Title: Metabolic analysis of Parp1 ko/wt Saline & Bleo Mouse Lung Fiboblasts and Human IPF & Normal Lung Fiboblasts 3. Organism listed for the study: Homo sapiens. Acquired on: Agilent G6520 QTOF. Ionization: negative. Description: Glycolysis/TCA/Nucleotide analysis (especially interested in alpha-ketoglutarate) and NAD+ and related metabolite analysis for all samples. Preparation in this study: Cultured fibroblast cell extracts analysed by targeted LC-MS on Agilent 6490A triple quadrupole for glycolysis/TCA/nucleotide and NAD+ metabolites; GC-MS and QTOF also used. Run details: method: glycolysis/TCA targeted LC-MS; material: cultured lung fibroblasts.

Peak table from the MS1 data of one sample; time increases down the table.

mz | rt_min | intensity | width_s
487.284 | 19.00 | 1.0e3 | 88
390.959 | 19.02 | 1.6e3 | 11
444.949 | 19.04 | 1.7e3 | 19
275.016 | 19.05 | 1.4e3 | 9
984.000 | 19.05 | 1.3e3 | 57
259.019 | 19.05 | 9.1e2 | 11
170.907 | 19.09 | 1.2e3 | 31
193.050 | 19.09 | 9.2e2 | 8
248.878 | 19.09 | 8.9e2 | 14
312.972 | 19.09 | 8.7e2 | 14
121.031 | 19.09 | 8.4e2 | 21
236.859 | 19.10 | 1.5e3 | 20
249.032 | 19.10 | 1.1e3 | 24
1063.020 | 19.14 | 9.0e2 | 253
310.794 | 19.15 | 8.2e2 | 14
188.904 | 19.17 | 1.2e3 | 8
210.914 | 19.19 | 1.5e3 | 34
152.938 | 19.19 | 1.1e3 | 58
362.052 | 19.20 | 9.2e2 | 8
1005.970 | 19.22 | 9.5e2 | 62
241.214 | 19.22 | 9.0e2 | 14
227.199 | 19.22 | 7.9e2 | 9
304.905 | 19.25 | 1.8e3 | 16
458.950 | 19.25 | 9.3e2 | 9
171.137 | 19.25 | 8.0e2 | 24
302.908 | 19.27 | 2.7e3 | 17
213.002 | 19.27 | 1.6e3 | 17
147.028 | 19.27 | 1.2e3 | 14
326.952 | 19.27 | 1.1e3 | 13
286.931 | 19.29 | 2.0e3 | 13
232.918 | 19.29 | 1.4e3 | 14
293.981 | 19.29 | 1.0e3 | 12
250.964 | 19.29 | 9.4e2 | 14
308.908 | 19.29 | 9.0e2 | 9
309.955 | 19.30 | 2.3e3 | 16
87.008 | 19.30 | 1.4e3 | 13
662.152 | 19.30 | 1.3e3 | 17
85.029 | 19.30 | 1.0e3 | 25
378.835 | 19.30 | 8.0e2 | 16
376.836 | 19.30 | 7.9e2 | 18
330.577 | 19.30 | 7.8e2 | 9
116.025 | 19.32 | 1.8e3 | 11
273.007 | 19.32 | 1.1e3 | 11
270.935 | 19.32 | 1.1e3 | 7
288.924 | 19.34 | 9.7e2 | 15
780.026 | 19.37 | 1.6e3 | 493
254.962 | 19.39 | 7.8e2 | 11
129.019 | 19.42 | 2.6e3 | 24
654.936 | 19.42 | 1.3e3 | 19
286.836 | 19.44 | 8.0e2 | 5
402.993 | 19.47 | 1.5e3 | 18
232.921 | 19.47 | 1.5e3 | 14
115.075 | 19.47 | 8.5e2 | 40
308.887 | 19.47 | 8.2e2 | 14
616.980 | 19.49 | 2.2e3 | 16
248.881 | 19.49 | 9.9e2 | 9
168.911 | 19.50 | 1.6e3 | 7
740.185 | 19.50 | 1.1e3 | 19
222.941 | 19.50 | 8.7e2 | 10
369.586 | 19.52 | 1.3e3 | 15
778.138 | 19.52 | 8.6e2 | 16
227.198 | 19.52 | 8.1e2 | 11
134.937 | 19.52 | 7.9e2 | 12
230.850 | 19.54 | 7.8e2 | 8
193.051 | 19.55 | 7.9e2 | 40
230.913 | 19.57 | 1.8e3 | 254
254.879 | 19.57 | 7.8e2 | 11
347.039 | 19.59 | 2.4e3 | 23
294.819 | 19.59 | 9.4e2 | 6
190.896 | 19.59 | 8.7e2 | 23
194.946 | 19.60 | 1.1e3 | 51
170.908 | 19.60 | 9.5e2 | 15
241.216 | 19.62 | 7.9e2 | 22
310.794 | 19.62 | 7.8e2 | 10
229.011 | 19.64 | 1.7e3 | 50
270.862 | 19.64 | 9.0e2 | 10
270.932 | 19.65 | 1.4e3 | 54
190.898 | 19.65 | 8.0e2 | 10
978.977 | 19.67 | 7.6e2 | 46
192.901 | 19.70 | 1.5e3 | 38
249.032 | 19.70 | 1.2e3 | 31
114.979 | 19.72 | 8.8e2 | 56
982.301 | 19.72 | 8.5e2 | 11
581.956 | 19.74 | 7.6e2 | 64
94.980 | 19.75 | 1.9e3 | 115
246.890 | 19.75 | 1.4e3 | 22
152.938 | 19.75 | 1.3e3 | 68
128.034 | 19.75 | 1.2e3 | 147
230.850 | 19.77 | 1.3e3 | 31
92.928 | 19.77 | 1.1e3 | 88
294.819 | 19.77 | 1.0e3 | 16
150.943 | 19.77 | 7.7e2 | 33
132.938 | 19.79 | 3.2e3 | 284
214.937 | 19.79 | 9.9e2 | 24
299.002 | 19.82 | 7.5e2 | 18
310.799 | 19.84 | 1.1e3 | 11
286.837 | 19.85 | 8.8e2 | 10
261.057 | 19.87 | 1.1e3 | 40
134.937 | 19.87 | 8.0e2 | 11
158.988 | 19.89 | 8.5e2 | 18
174.954 | 19.90 | 1.7e3 | 5
220.886 | 19.90 | 1.5e3 | 100
170.906 | 19.90 | 1.1e3 | 9
285.101 | 19.92 | 8.5e2 | 16
248.876 | 19.94 | 1.3e3 | 25
308.887 | 19.97 | 1.0e3 | 16
755.983 | 19.97 | 9.3e2 | 111
230.846 | 19.97 | 8.8e2 | 9
346.053 | 20.00 | 1.1e3 | 17
299.003 | 20.00 | 8.2e2 | 15
581.952 | 20.00 | 7.6e2 | 7
206.867 | 20.04 | 1.1e3 | 34
254.961 | 20.04 | 8.0e2 | 27
284.847 | 20.05 | 1.0e3 | 7
448.002 | 20.07 | 1.3e3 | 18
441.039 | 20.09 | 1.4e3 | 16
501.938 | 20.09 | 1.1e3 | 14
304.777 | 20.09 | 1.1e3 | 51
499.956 | 20.09 | 9.6e2 | 11
170.905 | 20.09 | 8.6e2 | 8
537.909 | 20.10 | 1.4e3 | 17
499.951 | 20.10 | 9.0e2 | 12
402.994 | 20.10 | 7.9e2 | 17
236.860 | 20.12 | 1.5e3 | 67
284.267 | 20.12 | 9.4e2 | 58
176.044 | 20.12 | 8.5e2 | 7
192.956 | 20.17 | 3.2e3 | 240
208.936 | 20.19 | 1.0e3 | 10
190.897 | 20.19 | 8.6e2 | 37
281.247 | 20.20 | 1.0e3 | 25
174.954 | 20.22 | 1.9e3 | 35
188.902 | 20.22 | 1.5e3 | 143
110.898 | 20.22 | 1.1e3 | 110
143.000 | 20.22 | 8.3e2 | 50
256.235 | 20.27 | 1.3e3 | 110
288.806 | 20.27 | 7.5e2 | 7
168.912 | 20.29 | 1.9e3 | 209
294.820 | 20.29 | 1.1e3 | 31
134.938 | 20.29 | 9.2e2 | 59
204.913 | 20.29 | 7.5e2 | 11
155.947 | 20.30 | 1.1e3 | 17
306.075 | 20.32 | 1.9e3 | 152
320.820 | 20.35 | 7.7e2 | 20
246.889 | 20.37 | 1.8e3 | 36
308.886 | 20.39 | 1.0e3 | 15
108.901 | 20.40 | 1.5e3 | 186
346.791 | 20.40 | 8.4e2 | 6
173.957 | 20.44 | 1.4e3 | 78
984.004 | 20.44 | 1.2e3 | 40
304.779 | 20.44 | 9.3e2 | 65
142.998 | 20.47 | 8.1e2 | 31
249.035 | 20.49 | 1.6e3 | 50
248.877 | 20.49 | 1.1e3 | 5
150.944 | 20.49 | 8.0e2 | 35
306.772 | 20.49 | 7.9e2 | 57
369.000 | 20.50 | 8.3e2 | 13
305.024 | 20.52 | 9.0e2 | 15
978.974 | 20.52 | 7.5e2 | 89
310.800 | 20.55 | 1.1e3 | 9
294.820 | 20.57 | 9.3e2 | 74
487.283 | 20.57 | 9.1e2 | 63
308.878 | 20.59 | 8.8e2 | 12
230.529 | 20.60 | 1.0e3 | 15
194.943 | 20.60 | 9.1e2 | 6
360.969 | 20.67 | 1.4e3 | 16
500.020 | 20.67 | 1.1e3 | 20
450.875 | 20.69 | 1.1e3 | 22
984.001 | 20.70 | 1.2e3 | 17
150.946 | 20.70 | 9.8e2 | 14
344.795 | 20.70 | 9.0e2 | 13
270.867 | 20.72 | 9.9e2 | 13
190.898 | 20.72 | 8.5e2 | 22
462.065 | 20.74 | 1.4e3 | 15
230.846 | 20.74 | 1.1e3 | 12
310.794 | 20.74 | 9.8e2 | 10
286.832 | 20.74 | 8.4e2 | 16
285.100 | 20.75 | 8.3e2 | 25
360.966 | 20.75 | 8.0e2 | 8
214.933 | 20.75 | 7.8e2 | 9
261.057 | 20.77 | 1.2e3 | 76
281.246 | 20.77 | 1.1e3 | 48
368.762 | 20.77 | 7.5e2 | 10
236.860 | 20.79 | 1.4e3 | 67
206.868 | 20.79 | 1.0e3 | 113
112.895 | 20.79 | 9.5e2 | 14
173.003 | 20.80 | 3.3e3 | 41
170.907 | 20.80 | 1.1e3 | 70
115.076 | 20.82 | 7.7e2 | 23
241.215 | 20.84 | 9.5e2 | 30
305.021 | 20.84 | 9.4e2 | 10
344.802 | 20.84 | 8.4e2 | 11
249.034 | 20.85 | 1.5e3 | 18
114.979 | 20.87 | 8.7e2 | 38
171.134 | 20.87 | 8.4e2 | 11
982.389 | 20.87 | 7.8e2 | 11
306.851 | 20.90 | 8.7e2 | 37
442.014 | 20.92 | 1.0e3 | 18
229.008 | 20.92 | 9.6e2 | 8
208.933 | 20.95 | 1.1e3 | 31
194.944 | 20.95 | 1.1e3 | 13
